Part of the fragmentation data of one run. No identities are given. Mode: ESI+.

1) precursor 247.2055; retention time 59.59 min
228.9880:204 224.0710:1000 218.9901:177
163.0570:204 159.0530:251 149.0170:255
131.0941:173 123.0921:172 115.0900:196
100.0960:369 85.9890:205 58.9760:335
56.9040:226 54.9330:172

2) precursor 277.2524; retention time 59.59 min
259.0901:78 235.1750:1000 221.0930:232
182.9890:73 173.0681:93 171.0660:90
165.0081:97 161.0620:93 159.0630:207
156.9881:498 133.0361:64 111.0030:77
85.0220:123 57.0130:206

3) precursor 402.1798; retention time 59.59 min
301.9050:408 298.0280:360 296.0120:437
242.2670:286 241.1670:727 228.1421:815
227.0270:1000 226.0000:536 225.0831:330
223.0771:333 221.9981:320 148.9180:692
71.0921:675 56.9460:356

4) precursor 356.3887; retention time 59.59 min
285.9800:1000 285.0490:167 269.9380:213
249.1350:335 248.7360:119 177.1500:195
161.0340:102 92.0640:166 91.0880:529
85.0461:171 74.0380:202 72.9290:417
71.0900:93 56.9180:294

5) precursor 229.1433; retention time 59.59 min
211.9890:478 202.0210:970 195.2150:331
184.0340:942 152.9310:395 141.0890:413
129.9840:423 114.0800:411 109.1111:711
108.0061:464 101.0620:866 100.0611:1000
88.9670:344 83.1160:331

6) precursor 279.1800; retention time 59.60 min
267.1470:1000 264.9940:593 208.9310:186
151.0450:368 150.0280:225 149.0291:360
111.1060:238 97.0980:194 91.0080:803
83.0801:271 73.0650:756 70.9850:241
69.0180:232 57.0171:508

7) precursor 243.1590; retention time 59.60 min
225.2120:210 215.1900:295 201.9631:321
173.1271:475 168.9840:339 159.1070:264
145.1811:256 123.0860:327 112.9980:1000
101.9871:414 94.9941:230 83.0331:230
81.0661:336 56.9420:402

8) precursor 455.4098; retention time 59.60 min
437.0240:237 415.4960:138 368.8160:169
335.3740:98 319.2760:223 294.0961:143
231.2200:1000 225.1760:182 215.0891:111
213.0810:101 210.1251:191 149.0220:197
82.9520:162 80.9120:137

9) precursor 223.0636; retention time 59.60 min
208.9540:21 197.0630:23 146.9020:47
109.0530:25 107.0970:21 105.0591:274
98.9861:24 95.0610:28 81.0281:339
79.0270:118 68.9710:33 57.0030:36
54.9001:1000

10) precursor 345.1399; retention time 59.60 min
293.1420:149 271.8071:196 254.9951:332
246.1301:202 242.9731:151 223.0711:306
222.0381:505 216.8650:205 197.1380:128
107.9760:529 101.9540:209 98.9890:1000
87.0320:507 70.9620:140

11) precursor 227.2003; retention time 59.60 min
210.0331:66 200.1870:64 199.8260:60
95.1241:127 87.9410:126 84.0720:301
83.0370:420 73.9321:67 73.0410:198
71.0231:58 59.9420:164 56.9571:90
55.9351:555 54.9761:1000

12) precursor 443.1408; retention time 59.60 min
359.9500:660 358.9800:292 341.9670:95
224.9781:64 208.7941:53 204.0461:89
203.1280:107 168.0081:52 166.9920:71
149.9291:73 149.0110:111 98.9890:1000
90.9841:135 73.0180:185

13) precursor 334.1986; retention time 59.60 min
299.0130:688 274.1570:851 256.0641:560
249.7361:1000 249.0251:686 221.0330:916
211.1920:706 194.0610:679 183.9610:947
176.9230:583 151.1830:563 120.9270:923
85.0200:614 56.9660:997

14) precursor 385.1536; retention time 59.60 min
301.0820:409 298.8110:193 298.2271:189
240.9530:639 239.0750:243 227.0510:1000
226.1100:327 225.0461:867 223.1070:503
221.1390:259 166.9631:297 148.9790:197
91.0160:279 73.0470:234

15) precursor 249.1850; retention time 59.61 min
232.1561:1000 228.9010:276 222.0590:281
193.0261:353 162.1620:361 161.0440:435
117.9520:264 105.0100:423 101.0950:737
81.1120:501 79.0150:359 70.0131:307
56.9700:394 42.9120:309

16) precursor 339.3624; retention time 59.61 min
320.9971:357 257.1320:174 223.0911:177
203.0900:174 189.0330:215 123.1211:240
111.0841:323 97.1290:515 95.0501:258
85.0570:364 83.1030:276 70.9620:460
69.0311:398 56.9630:1000

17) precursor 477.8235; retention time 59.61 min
458.7980:529 298.2291:593 241.1600:1000
240.0251:665 238.8870:442 228.1600:471
225.9640:507 224.9491:437 223.8670:500
222.8840:754 221.9550:444 220.9791:663
167.0170:556 149.0031:578

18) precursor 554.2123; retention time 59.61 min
497.7440:309 371.1111:454 355.0180:344
301.1541:568 297.0041:354 240.9990:1000
240.0630:591 239.0820:565 226.9750:519
225.8371:386 224.9891:650 223.0560:816
222.0180:287 221.0390:439

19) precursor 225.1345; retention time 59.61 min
210.8800:39 197.1191:53 147.0580:103
123.1000:53 105.0480:768 99.0010:37
97.0800:51 95.0610:67 83.1010:36
81.1020:346 78.9921:104 68.9811:95
56.9510:81 54.8971:1000

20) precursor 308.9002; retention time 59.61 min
291.1310:38 290.7150:27 255.0181:39
249.2720:23 175.0430:33 122.9570:40
121.0591:23 116.9621:45 109.0690:24
97.1161:34 95.0640:28 90.9580:81
58.9271:1000 56.9611:58

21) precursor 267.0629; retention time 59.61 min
249.0701:1000 231.1130:288 159.0040:325
137.0650:306 123.0161:395 109.1000:392
98.9580:590 95.0860:760 85.0151:232
82.9510:244 81.0610:402 71.0080:235
69.0060:300 57.0120:622

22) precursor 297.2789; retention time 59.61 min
283.1150:111 228.9600:147 227.0361:1000
224.9171:324 111.0900:99 97.0180:119
93.0920:84 91.0540:257 83.0560:97
80.9771:97 73.0170:201 68.9950:130
56.9650:242 54.9400:180

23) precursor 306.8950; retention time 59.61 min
247.0590:59 214.1470:59 213.1050:432
181.0480:76 174.9701:82 131.0360:68
123.0351:111 121.0651:1000 108.9040:73
99.0260:68 90.9610:257 82.9590:60
73.0200:84 58.9190:69

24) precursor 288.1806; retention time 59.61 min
288.1820:1000 270.0630:192 242.1781:270
228.1151:201 207.2181:231 177.1650:215
162.9591:343 146.9991:184 118.9350:321
113.0800:198 107.1351:211 81.0310:237
69.0480:205 56.9800:366

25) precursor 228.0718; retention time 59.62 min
210.1160:213 200.1050:162 133.1500:90
109.1390:200 95.0570:222 88.0781:229
83.0610:459 72.9741:423 71.0430:126
68.9240:89 66.9610:107 56.9320:238
55.9370:581 54.9650:1000

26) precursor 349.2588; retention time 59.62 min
331.2520:89 330.8890:52 228.9070:298
227.2371:49 162.9541:99 148.9060:226
147.0110:1000 133.0471:36 125.0591:38
113.0101:50 98.9970:132 91.0751:43
85.1140:77 56.9680:151

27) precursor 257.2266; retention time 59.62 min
210.9310:212 182.9791:202 142.0781:357
140.9540:275 135.9620:331 122.0200:196
109.1201:319 108.0921:1000 95.1110:237
85.0990:190 83.0780:384 71.0100:541
57.0271:677 54.9080:225

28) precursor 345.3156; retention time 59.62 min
302.0640:77 254.8201:88 245.2520:61
222.1290:1000 215.2611:66 204.1380:262
203.7660:76 176.9920:99 155.0780:157
146.1000:62 107.0520:68 104.9870:70
98.9650:86 69.0771:62

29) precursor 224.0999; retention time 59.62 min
206.1081:167 196.0270:173 177.9540:191
168.0331:289 155.8901:138 149.9320:1000
149.0650:559 133.0801:128 100.0940:298
92.0740:237 90.9950:362 75.0270:183
73.0350:418 58.9760:183

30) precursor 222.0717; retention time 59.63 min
222.0680:993 204.1301:520 194.1040:84
166.0881:68 162.0881:56 144.0470:42
140.0251:68 138.0200:56 95.0700:39
92.0360:490 91.0571:1000 74.0480:636
73.0640:975 55.0080:48

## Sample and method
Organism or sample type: Homo sapiens
Instrument: Orbitrap Eclipse
Study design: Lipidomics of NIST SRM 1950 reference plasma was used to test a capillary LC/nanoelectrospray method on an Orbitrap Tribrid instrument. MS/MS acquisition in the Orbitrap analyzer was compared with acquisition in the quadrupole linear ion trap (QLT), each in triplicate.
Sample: method: MS/MS in quadrupole linear ion trap; material: plasma (NIST SRM 1950 reference material)
Data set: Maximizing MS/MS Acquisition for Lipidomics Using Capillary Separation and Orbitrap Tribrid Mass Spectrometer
